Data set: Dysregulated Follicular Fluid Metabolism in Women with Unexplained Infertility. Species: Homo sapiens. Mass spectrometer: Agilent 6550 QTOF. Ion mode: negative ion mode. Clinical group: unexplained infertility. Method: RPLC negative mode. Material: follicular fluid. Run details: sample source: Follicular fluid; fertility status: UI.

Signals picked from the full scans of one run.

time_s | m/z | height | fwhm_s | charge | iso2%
846 | 165.8369 | 1.4e3 | 28 | - | -
850 | 953.0297 | 2.7e3 | 345 | - | -
854 | 373.0815 | 2.5e3 | 249 | - | -
854 | 133.8867 | 1.7e3 | 126 | - | -
856 | 971.0308 | 2.6e3 | 320 | - | -
856 | 208.8444 | 1.6e3 | 116 | - | -
860 | 977.0313 | 2.5e3 | 304 | - | -
860 | 554.3012 | 1.3e3 | 20 | - | -
866 | 154.8718 | 2.3e3 | 14 | - | -
866 | 169.0085 | 2.0e3 | 152 | - | -
873 | 941.0299 | 2.7e3 | 340 | - | -
873 | 975.0314 | 2.6e3 | 302 | - | -
873 | 323.1059 | 1.4e3 | 69 | - | -
875 | 987.0318 | 2.4e3 | 302 | - | -
875 | 963.0314 | 2.4e3 | 263 | - | -
875 | 183.0049 | 2.3e3 | 253 | - | -
875 | 195.0040 | 2.1e3 | 51 | - | -
875 | 239.0124 | 1.9e3 | 44 | - | -
876 | 913.0280 | 2.7e3 | 299 | - | -
877 | 207.0045 | 2.8e3 | 182 | - | -
877 | 322.7389 | 2.3e3 | 231 | - | -
877 | 260.7615 | 2.0e3 | 110 | - | -
877 | 141.8899 | 1.4e3 | 57 | - | -
879 | 957.0305 | 2.6e3 | 311 | - | -
879 | 949.0306 | 2.5e3 | 299 | - | -
879 | 969.0297 | 2.4e3 | 349 | - | -
879 | 995.0297 | 2.4e3 | 277 | - | -
879 | 614.5279 | 1.5e3 | 41 | - | -
883 | 911.0287 | 2.7e3 | 311 | - | -
883 | 961.0306 | 2.6e3 | 304 | - | -
883 | 935.0293 | 2.6e3 | 318 | - | -
883 | 931.0298 | 2.6e3 | 271 | - | -
883 | 436.6568 | 1.4e3 | 25 | - | -
886 | 891.0268 | 2.8e3 | 304 | - | -
886 | 326.0242 | 1.4e3 | 42 | - | -
887 | 397.1567 | 1.5e3 | 94 | - | -
890 | 979.0315 | 2.6e3 | 307 | - | -
894 | 176.9973 | 2.8e3 | 278 | - | -
898 | 959.0304 | 2.7e3 | 296 | - | -
898 | 147.0043 | 1.6e3 | 23 | - | -
